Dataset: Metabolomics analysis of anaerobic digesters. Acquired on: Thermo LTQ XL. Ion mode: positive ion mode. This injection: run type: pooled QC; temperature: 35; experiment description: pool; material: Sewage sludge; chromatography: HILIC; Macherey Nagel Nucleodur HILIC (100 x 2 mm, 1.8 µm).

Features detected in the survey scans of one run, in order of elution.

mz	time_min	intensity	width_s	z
327.070	11.56	1.2e4	5	-
448.979	11.58	4.4e4	17	-
460.621	11.58	2.1e4	35	-
74.096	11.59	3.0e4	14	-
483.621	11.59	2.5e4	33	-
65.013	11.59	1.8e4	6	-
346.051	11.61	1.0e5	43	-
325.073	11.61	8.4e4	17	-
82.026	11.61	6.2e4	8	-
300.946	11.61	5.9e4	47	-
204.967	11.61	4.4e4	39	-
260.928	11.61	3.6e4	12	-
310.099	11.61	2.6e4	25	-
146.094	11.61	1.5e4	9	-
176.103	11.62	1.5e4	15	-
406.072	11.64	5.8e4	24	-
413.084	11.64	3.8e4	5	-
148.060	11.64	3.8e4	17	-
510.057	11.64	2.3e4	25	-
464.952	11.64	1.5e4	10	-
451.615	11.64	1.5e4	21	-
330.064	11.64	1.4e4	4	-
420.067	11.64	1.4e4	11	-
158.912	11.64	1.2e4	17	-
65.019	11.65	1.0e5	37	-
308.088	11.65	4.6e4	15	-
428.055	11.65	3.8e4	36	-
242.961	11.67	2.3e4	20	-
289.112	11.67	1.8e4	14	-
443.628	11.67	1.5e4	6	-
595.197	11.68	3.0e4	14	-
144.927	11.68	1.9e4	37	-
414.077	11.68	1.6e4	16	-
495.086	11.68	1.5e4	13	-
326.065	11.70	5.9e4	22	-
216.063	11.70	2.2e4	5	-
483.622	11.70	2.0e4	7	-
471.612	11.70	1.7e4	14	-
388.036	11.70	9.9e3	12	-
222.005	11.71	3.5e4	83	-
285.975	11.71	3.2e4	33	-
382.949	11.71	2.3e4	44	-
375.250	11.71	2.1e4	22	-
371.079	11.71	1.6e4	7	-
268.097	11.73	3.1e4	18	-
156.042	11.74	4.1e4	6	-
98.919	11.75	1.5e4	48	-
308.077	11.75	1.4e4	13	-
593.201	11.77	1.4e5	55	1
218.943	11.77	1.1e5	57	-
609.175	11.77	5.8e4	20	1
120.969	11.77	2.3e4	4	-
308.105	11.77	2.0e4	7	-
567.329	11.77	1.4e4	27	-
382.028	11.77	1.4e4	6	-
311.095	11.77	1.2e4	8	-
186.921	11.77	1.2e4	10	-
326.068	11.78	6.8e4	18	-
308.103	11.78	5.3e4	11	-
122.945	11.78	1.1e4	4	-
325.073	11.80	9.2e4	10	-
138.938	11.80	3.2e4	64	-
391.103	11.80	2.1e4	31	-
101.071	11.80	1.8e4	14	-
122.964	11.81	8.8e4	47	-
220.941	11.81	2.2e4	8	-
276.901	11.81	1.6e4	6	-
368.051	11.81	1.3e4	10	-
268.993	11.83	1.8e4	6	-
330.062	11.83	1.6e4	12	-
78.955	11.83	1.0e4	10	-
212.106	11.84	4.5e4	14	-
255.017	11.84	2.5e4	13	-
164.107	11.84	1.5e4	14	-
442.962	11.84	1.5e4	11	-
178.924	11.84	1.5e4	7	-
289.113	11.84	1.2e4	10	-
311.095	11.84	1.2e4	8	-
73.707	11.84	8.5e3	8	-
217.061	11.86	1.5e5	11	-
239.043	11.86	4.1e4	11	-
233.035	11.86	4.0e4	12	-
286.107	11.86	3.2e4	16	-
286.120	11.86	3.1e4	18	-
195.079	11.87	2.8e5	11	-
325.073	11.87	7.1e4	11	-
130.158	11.87	5.9e4	28	-
326.067	11.89	6.1e4	15	-
81.987	11.89	6.0e4	17	-
138.938	11.89	3.1e4	7	-
321.046	11.89	1.5e4	17	-
78.955	11.89	1.4e4	11	-
269.003	11.89	1.4e4	11	-
88.075	11.92	7.2e4	40	-
331.080	11.92	3.0e4	17	-
299.043	11.93	8.3e3	15	-
320.094	11.96	2.5e4	48	-
286.108	11.96	2.4e4	8	-
196.082	11.97	1.1e4	11	-
76.075	11.99	2.9e4	17	-
347.054	11.99	8.5e3	7	-
64.023	12.00	1.4e4	18	-
164.106	12.00	1.2e4	6	-
392.095	12.00	9.3e3	8	-
285.975	12.02	1.6e4	6	-
122.945	12.02	1.3e4	11	-
308.089	12.03	3.3e4	10	-
345.170	12.03	7.8e3	12	-
96.921	12.05	5.0e4	63	-
360.958	12.05	3.1e4	13	-
220.941	12.05	1.8e4	31	-
105.007	12.05	1.2e4	31	-
80.948	12.06	5.0e4	16	-
82.945	12.06	2.0e4	24	-
368.051	12.06	1.4e4	18	-
222.152	12.08	1.7e4	54	-
255.017	12.08	1.5e4	8	-
277.061	12.09	1.0e4	10	-
104.990	12.11	7.8e4	10	-
286.105	12.11	3.4e4	21	-
242.961	12.11	1.5e4	11	-
178.925	12.11	1.1e4	14	-
136.940	12.12	3.8e5	55	-
165.109	12.12	5.0e4	16	-
452.635	12.14	1.6e4	8	-
114.091	12.14	1.2e4	8	-
308.101	12.15	4.2e4	8	-
82.026	12.15	3.1e4	4	-
279.159	12.16	1.7e4	17	-
164.113	12.16	1.5e4	14	-
471.353	12.16	1.4e4	7	-
286.124	12.16	1.3e4	7	-
286.100	12.16	1.1e4	14	-
76.503	12.16	9.6e3	26	-
105.023	12.18	1.6e4	15	-
265.111	12.18	1.5e4	15	-
283.069	12.19	1.4e4	8	-
324.062	12.21	1.6e4	10	-
106.996	12.21	7.9e3	10	-
308.087	12.22	2.5e4	18	-
244.954	12.22	1.5e4	14	-
464.305	12.24	1.4e4	15	-
65.012	12.24	1.3e4	6	-
61.047	12.24	7.9e3	7	-
104.107	12.25	2.0e5	12	-
326.067	12.25	5.9e4	12	-
286.122	12.25	3.6e4	14	-
285.975	12.25	1.4e4	6	-
551.354	12.25	1.4e4	13	-
260.044	12.25	9.3e3	23	-
388.036	12.25	9.1e3	8	-
305.156	12.25	8.3e3	8	-
286.107	12.27	4.1e4	18	-
308.104	12.27	2.6e4	12	-
269.097	12.27	1.2e4	8	-
192.141	12.28	7.1e4	55	-
594.204	12.28	3.8e4	19	-
386.073	12.28	2.6e4	8	-
567.329	12.28	1.2e4	4	-
611.173	12.28	1.1e4	9	-
165.109	12.30	6.6e4	9	-
80.947	12.30	4.9e4	13	-
196.952	12.30	2.7e4	40	-
325.072	12.31	8.4e4	19	-
287.116	12.33	2.4e5	52	-
451.152	12.33	1.8e4	9	-
610.178	12.34	1.9e4	6	-
327.071	12.34	1.1e4	5	-
122.945	12.34	1.1e4	22	-
391.284	12.36	1.0e4	5	-
420.280	12.37	1.3e4	18	-
593.702	12.37	1.1e4	20	-
324.077	12.39	1.0e4	12	-
217.104	12.39	8.5e3	11	-
451.150	12.40	4.0e4	5	-
697.522	12.42	1.8e4	11	-
277.062	12.42	1.3e4	8	-
142.938	12.42	1.0e4	11	-
88.075	12.43	7.6e4	10	-
366.054	12.43	2.9e4	10	-
326.067	12.44	5.3e4	14	-
345.170	12.44	2.6e4	19	-
165.109	12.46	5.2e4	10	-
451.647	12.46	2.0e4	31	2
368.051	12.46	1.4e4	17	-
325.073	12.47	8.8e4	27	-
458.635	12.47	3.5e4	29	-
346.163	12.47	1.7e4	30	-
331.081	12.47	1.4e4	20	-
270.094	12.47	9.7e3	6	-
601.690	12.47	8.6e3	5	-
384.025	12.49	1.1e4	34	-
464.305	12.49	1.1e4	27	-
118.086	12.50	1.7e4	11	-
286.124	12.50	1.1e4	10	-
324.060	12.50	1.0e4	6	-
178.924	12.50	8.7e3	19	-
286.122	12.52	2.3e4	11	-
382.028	12.52	2.2e4	29	-
601.188	12.52	1.6e4	27	-
311.095	12.52	1.6e4	77	-
420.280	12.52	1.3e4	59	-
269.101	12.52	1.2e4	6	-
193.142	12.52	9.4e3	14	-
450.648	12.53	5.2e4	44	-
112.896	12.53	1.6e4	9	-
64.030	12.53	1.5e4	22	-
384.081	12.53	1.0e4	9	-
82.026	12.55	3.6e4	32	-
146.018	12.55	3.0e4	19	-
308.088	12.55	2.2e4	15	-
344.166	12.56	2.6e5	44	-
219.097	12.56	1.5e4	11	-
98.918	12.56	1.5e4	26	-
324.061	12.56	1.2e4	13	-
217.104	12.56	8.8e3	8	-
473.338	12.58	2.7e4	5	-
286.098	12.58	1.7e4	13	-
163.132	12.58	1.0e4	9	-
611.171	12.58	9.0e3	7	-
594.203	12.59	2.2e4	11	-
459.137	12.59	1.5e4	16	-
288.120	12.59	1.3e4	10	-
195.079	12.59	9.0e3	5	-
370.295	12.59	8.8e3	10	-
106.971	12.59	8.0e3	4	-
164.113	12.61	2.4e4	8	-
62.060	12.62	7.5e3	9	-
80.948	12.64	3.5e4	14	-
212.086	12.64	3.5e4	67	-
170.128	12.64	3.0e4	72	-
308.105	12.64	2.0e4	17	-
117.113	12.64	1.4e4	8	-
114.091	12.64	1.3e4	48	-
480.279	12.64	1.2e4	15	-
286.254	12.64	1.0e4	68	-
194.497	12.64	8.0e3	23	-
123.091	12.65	1.6e5	27	-
326.067	12.65	6.1e4	19	-
286.107	12.65	3.8e4	30	-
345.170	12.65	2.5e4	19	-
452.147	12.65	8.6e3	7	-
165.109	12.67	8.1e4	12	-
268.098	12.67	2.4e4	7	-
305.156	12.67	8.4e3	12	-
324.076	12.68	1.2e4	4	-
455.347	12.68	8.0e3	14	-
268.097	12.70	4.2e4	12	1
268.103	12.70	2.4e4	72	-
112.895	12.70	2.1e4	35	-
104.995	12.70	1.3e4	8	-
217.104	12.70	8.5e3	4	-
277.061	12.70	8.0e3	4	-
178.125	12.71	5.1e4	51	-
508.331	12.71	1.2e4	13	-
234.917	12.71	8.8e3	4	-
80.947	12.72	2.4e4	8	-
59.061	12.72	2.0e4	15	-
391.284	12.72	9.6e3	20	-
136.940	12.74	3.1e5	65	-
120.968	12.74	1.7e4	8	-
258.110	12.74	1.3e4	9	-
74.096	12.75	9.7e4	35	-
306.263	12.75	1.0e4	6	-
610.176	12.75	9.2e3	10	-
153.063	12.75	9.0e3	12	-
96.921	12.77	4.3e4	60	-
214.084	12.77	1.4e4	36	-
286.128	12.77	1.3e4	11	-
285.974	12.77	1.1e4	37	-
551.354	12.77	1.1e4	17	-
326.067	12.78	6.1e4	15	-
289.113	12.78	2.0e4	27	-
308.087	12.78	1.4e4	28	-
261.131	12.78	1.2e4	16	-
117.113	12.78	1.1e4	4	-
412.080	12.78	9.5e3	12	-
274.273	12.78	9.0e3	4	-
206.046	12.80	1.1e4	38	-
104.107	12.81	6.2e4	12	-
80.993	12.81	1.5e4	64	-
375.250	12.81	1.2e4	10	-
459.634	12.81	1.2e4	20	-
286.130	12.81	1.0e4	12	-
331.080	12.83	7.5e3	6	-
288.117	12.84	2.5e4	17	-
80.948	12.86	1.9e4	12	-
325.072	12.87	6.1e4	22	-
326.068	12.87	6.1e4	12	-
286.120	12.87	4.0e4	28	-
286.108	12.87	3.9e4	32	-
449.216	12.87	2.7e4	50	-
567.328	12.87	1.5e4	52	-
324.076	12.87	1.3e4	8	-
308.102	12.89	2.1e4	9	-
284.085	12.89	1.1e4	16	-
288.110	12.92	1.5e5	118	-
286.097	12.92	1.3e4	6	-
194.499	12.92	8.9e3	11	-
364.091	12.93	3.2e4	76	-
268.103	12.93	2.5e4	40	-
64.008	12.93	8.5e3	13	-
117.113	12.95	1.4e4	25	-
64.017	12.98	2.9e4	9	-
64.017	12.98	1.6e4	7	-
158.985	12.99	1.3e4	5	-
88.075	13.01	8.3e4	35	-
459.136	13.01	1.6e4	10	-
451.649	13.01	1.3e4	6	-
118.086	13.02	2.9e4	26	-
105.995	13.02	1.3e4	18	-
308.102	13.04	1.2e4	13	-
375.250	13.04	9.8e3	5	-
419.276	13.05	4.6e4	47	-
204.141	13.05	3.1e4	19	-
402.046	13.05	1.7e4	16	-
391.223	13.05	9.8e3	11	-
277.061	13.05	9.4e3	12	-
80.947	13.07	2.1e4	25	-
114.091	13.07	1.3e4	23	-
164.140	13.07	9.7e3	14	-
165.109	13.08	1.1e5	20	-
104.107	13.08	5.4e4	28	-
204.015	13.09	9.9e3	21	-
158.985	13.09	8.3e3	10	-
507.327	13.11	3.0e4	20	-
90.091	13.11	8.3e3	7	-
123.091	13.14	2.5e5	28	-
61.047	13.14	8.6e3	14	-
384.026	13.14	7.6e3	6	-
77.071	13.15	2.0e4	6	-
261.130	13.15	1.1e4	12	-
164.099	13.15	1.1e4	8	-
82.945	13.15	9.8e3	10	-
508.331	13.15	9.6e3	8	-
325.073	13.17	6.0e4	28	-
201.026	13.17	2.7e4	26	-
237.979	13.18	9.5e3	10	-
308.087	13.20	9.4e3	10	-
146.094	13.21	1.4e4	6	-
178.125	13.23	5.4e4	26	-
463.302	13.23	4.6e4	60	-
455.347	13.23	1.5e4	13	-
310.099	13.23	9.0e3	15	-
164.113	13.24	4.0e4	7	-
286.128	13.24	1.2e4	12	-
286.097	13.24	9.7e3	20	-
480.280	13.24	7.8e3	10	-
391.284	13.26	1.1e4	35	-
222.152	13.29	1.5e4	17	-
346.163	13.29	1.0e4	11	-
179.035	13.29	9.0e3	12	-
165.109	13.30	1.5e5	11	-
118.086	13.30	3.4e4	70	-
123.091	13.32	3.2e5	9	1
286.123	13.32	2.0e4	14	-
288.117	13.32	1.7e4	28	-
286.101	13.32	1.1e4	8	-
217.104	13.32	1.1e4	42	-
176.139	13.36	2.6e4	49	-
59.073	13.36	1.0e4	60	-
144.981	13.36	8.7e3	18	-
88.075	13.38	9.9e4	75	-
414.321	13.39	1.4e4	28	-
199.180	13.39	8.7e3	6	-
268.097	13.41	2.8e4	10	-
112.895	13.41	2.3e4	35	-
458.347	13.41	1.9e4	12	-
123.091	13.42	3.0e5	6	1
207.159	13.42	1.6e4	5	-
166.113	13.44	1.8e4	16	-
60.057	13.44	9.7e3	19	-
61.047	13.44	9.0e3	12	-
164.107	13.45	5.1e4	4	-
286.106	13.45	2.4e4	12	-
305.156	13.45	1.1e4	17	-
146.018	13.45	1.0e4	10	-
104.107	13.47	2.9e4	19	-
222.152	13.47	1.2e4	12	-
375.250	13.47	9.7e3	10	-
171.149	13.48	5.2e4	53	-
123.091	13.51	3.4e5	8	-
192.141	13.51	1.1e5	74	-
289.113	13.51	9.4e3	6	-
112.896	13.52	1.8e4	25	-
140.001	13.54	1.7e5	20	-
80.948	13.54	2.0e4	5	-
168.122	13.54	8.6e3	15	-
81.987	13.55	6.9e4	49	-
268.102	13.55	1.7e4	16	-
83.060	13.55	7.8e3	12	-
164.106	13.57	5.3e4	9	-
178.125	13.57	4.4e4	42	-
74.096	13.58	1.4e5	44	-
158.996	13.58	6.2e4	32	-
101.070	13.58	4.9e4	44	-
243.287	13.58	1.3e4	12	-
82.970	13.58	9.7e3	12	-
164.049	13.60	1.7e4	31	-
218.033	13.61	2.9e5	3	-
